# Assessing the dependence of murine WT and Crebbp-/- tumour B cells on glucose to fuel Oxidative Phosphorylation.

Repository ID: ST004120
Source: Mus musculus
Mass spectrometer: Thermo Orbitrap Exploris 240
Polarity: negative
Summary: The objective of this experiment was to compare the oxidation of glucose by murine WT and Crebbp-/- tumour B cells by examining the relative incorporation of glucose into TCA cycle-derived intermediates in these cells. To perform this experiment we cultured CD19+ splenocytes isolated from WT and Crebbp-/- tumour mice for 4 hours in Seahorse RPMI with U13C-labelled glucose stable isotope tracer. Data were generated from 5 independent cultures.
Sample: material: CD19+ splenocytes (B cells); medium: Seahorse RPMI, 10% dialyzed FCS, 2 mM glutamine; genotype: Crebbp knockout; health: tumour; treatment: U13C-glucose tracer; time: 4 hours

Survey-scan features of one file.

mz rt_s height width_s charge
179.056 362 3.9e4 49 -
118.051 363 7.5e4 14 -
91.030 363 5.2e4 24 -
505.151 363 4.9e4 78 -
361.125 363 3.9e4 44 -
288.021 364 2.2e5 10 -
303.100 364 7.4e4 9 -
251.101 364 4.5e4 9 -
325.144 365 1.8e5 12 1
343.092 365 5.4e4 11 -
381.101 365 4.0e4 12 -
96.970 368 5.5e5 5 -
264.005 370 5.6e4 6 -
226.010 371 8.1e4 6 -
224.013 372 3.6e5 7 -
435.101 372 6.9e4 7 -
134.895 373 5.3e5 23 -
196.065 373 5.0e5 5 -
106.041 373 2.8e5 6 -
136.892 373 1.8e5 22 -
135.895 373 6.3e4 20 -
329.124 373 5.4e4 30 -
172.830 374 2.1e5 12 -
174.829 374 7.6e4 13 -
174.827 374 5.7e4 9 -
173.829 374 5.1e4 14 -
170.833 375 3.6e5 15 -
168.836 375 2.3e5 14 -
171.832 375 9.9e4 13 -
542.007 375 5.9e4 8 -
169.834 375 2.5e5 16 -
668.233 375 1.7e5 16 -
133.051 375 9.0e4 39 -
311.114 375 7.6e4 24 -
293.997 375 7.1e4 10 -
172.832 375 5.2e4 13 -
189.040 375 5.0e4 24 -
189.077 375 4.4e4 13 -
208.986 376 4.8e5 17 1
226.012 376 2.8e5 13 -
294.993 376 2.7e5 12 -
173.009 376 2.2e5 20 -
310.130 376 1.7e5 49 1
201.077 376 1.1e5 130 -
328.169 376 1.1e5 13 -
268.901 376 1.0e5 11 -
216.088 376 5.8e4 11 -
244.119 376 5.8e4 73 -
303.086 376 4.8e4 9 -
270.898 376 4.6e4 10 -
192.023 376 4.2e4 87 -
446.019 376 4.1e4 11 -
217.108 376 4.0e4 60 -
262.079 376 3.7e4 8 -
417.180 377 7.5e5 13 1
457.145 377 5.4e5 17 1
228.009 377 1.1e5 15 -
165.058 377 1.1e5 18 -
273.101 377 9.7e4 11 -
726.192 377 9.1e4 15 -
206.031 377 6.6e4 12 -
421.930 377 6.1e4 14 -
190.036 377 5.8e4 20 -
189.004 377 5.2e4 10 -
271.082 377 3.9e4 13 -
329.153 377 3.9e4 10 -
515.104 378 3.8e5 15 1
130.957 378 2.2e5 10 -
229.072 378 1.1e5 14 -
308.057 378 9.7e4 83 -
670.229 378 7.3e4 16 -
175.061 378 5.9e4 16 -
195.051 378 5.3e4 17 -
786.147 378 5.2e4 14 -
327.109 378 3.8e4 12 -
366.016 378 3.8e4 11 -
288.909 379 6.4e5 12 -
209.934 379 5.8e5 12 1
132.954 379 8.0e4 9 -
728.188 379 7.2e4 17 -
419.933 379 5.4e4 13 -
316.981 379 4.8e4 10 -
275.098 379 4.4e4 9 -
338.895 379 3.9e4 12 -
232.925 380 5.1e5 14 -
287.912 380 2.5e5 13 -
575.059 380 1.3e5 13 -
364.889 380 1.2e5 12 -
289.909 380 9.9e4 13 -
233.924 380 8.1e4 8 -
198.061 380 7.5e4 28 -
290.906 380 6.8e4 10 -
422.159 380 6.7e4 13 -
326.125 380 4.7e4 12 -
460.145 380 4.5e4 15 -
347.138 380 4.4e4 15 -
379.945 380 4.2e4 10 -
423.927 380 3.8e4 10 -
138.040 380 3.7e4 5 -
311.912 381 4.3e5 14 -
139.043 381 4.2e5 11 -
366.104 381 3.3e5 7 1
361.974 381 2.1e5 13 -
363.971 381 2.1e5 15 -
239.004 381 1.6e5 9 -
212.928 381 1.4e5 12 -
188.093 381 1.1e5 15 -
243.087 381 1.0e5 74 -
365.968 381 1.0e5 13 -
277.931 381 8.2e4 17 -
337.898 381 8.0e4 14 -
392.882 381 7.9e4 13 -
218.042 381 7.4e4 5 -
243.017 381 7.1e4 9 -
402.081 381 6.3e4 6 -
633.018 381 5.3e4 12 -
146.046 381 4.8e4 17 -
234.922 381 4.8e4 16 -
334.992 381 4.3e4 12 -
208.941 381 3.8e4 4 -
304.016 382 5.6e5 17 1
329.923 382 5.1e5 15 -
245.043 382 1.5e5 12 -
335.902 382 8.4e4 14 -
334.913 382 8.0e4 13 -
519.097 382 7.5e4 15 -
316.902 382 7.0e4 14 -
252.067 382 5.6e4 11 -
321.987 382 4.7e4 20 -
289.050 382 4.3e4 6 -
358.912 382 4.2e4 13 -
220.050 382 4.0e4 8 -
236.096 382 3.7e4 17 -
276.932 383 4.4e5 18 -
258.921 383 3.5e5 16 -
406.902 383 1.3e5 13 -
573.062 383 1.2e5 14 -
215.033 383 9.4e4 16 -
380.905 383 7.4e4 13 -
151.063 383 7.3e4 13 -
247.040 383 5.5e4 8 -
311.093 383 5.4e4 16 -
439.876 383 5.3e4 12 -
379.909 383 5.2e4 13 -
669.236 383 4.8e4 13 -
415.913 383 4.4e4 10 -
357.915 383 4.4e4 6 -
152.884 383 3.8e4 12 -
336.898 384 3.0e5 14 -
205.075 384 2.2e5 13 -
449.113 384 1.6e5 9 1
308.010 384 8.9e4 17 -
434.892 384 8.4e4 12 -
356.915 384 7.7e4 14 -
207.072 384 7.5e4 16 -
259.921 384 7.0e4 15 -
302.018 384 6.9e4 6 -
223.044 384 6.2e4 7 -
278.928 384 5.6e4 15 -
577.056 384 5.3e4 15 -
238.025 384 4.2e4 8 -
260.918 384 4.1e4 22 -
414.876 384 4.0e4 10 -
162.839 385 5.0e5 7 -
221.053 385 4.3e5 11 -
156.043 385 3.6e5 8 -
224.040 385 2.5e5 7 -
132.946 385 1.8e5 15 -
223.050 385 1.5e5 11 -
158.040 385 1.4e5 7 -
174.947 385 1.4e5 12 -
250.050 385 1.3e5 27 -
390.886 385 1.2e5 14 1
275.935 385 1.2e5 17 -
218.043 385 1.0e5 6 -
78.959 385 9.9e4 21 -
257.925 385 9.9e4 13 -
216.043 385 9.8e4 8 -
178.054 385 8.5e4 29 -
366.886 385 8.3e4 10 -
440.872 385 8.3e4 10 1
171.832 385 7.0e4 8 -
247.057 385 6.0e4 26 -
134.943 385 5.7e4 16 -
110.899 385 4.0e4 23 -
396.865 385 3.8e4 7 -
234.931 386 1.7e5 22 -
236.928 386 6.8e4 23 -
246.051 386 6.3e4 19 -
352.064 386 4.4e4 17 -
455.097 386 4.3e4 7 -
222.080 386 4.1e4 19 -
184.109 386 4.1e4 60 -
111.020 386 4.1e5 5 -
246.049 386 5.1e4 34 -
467.118 386 4.5e4 9 -
233.935 386 4.2e4 20 -
243.062 387 9.8e4 7 -
348.888 387 5.6e4 17 -
138.033 387 4.8e4 15 -
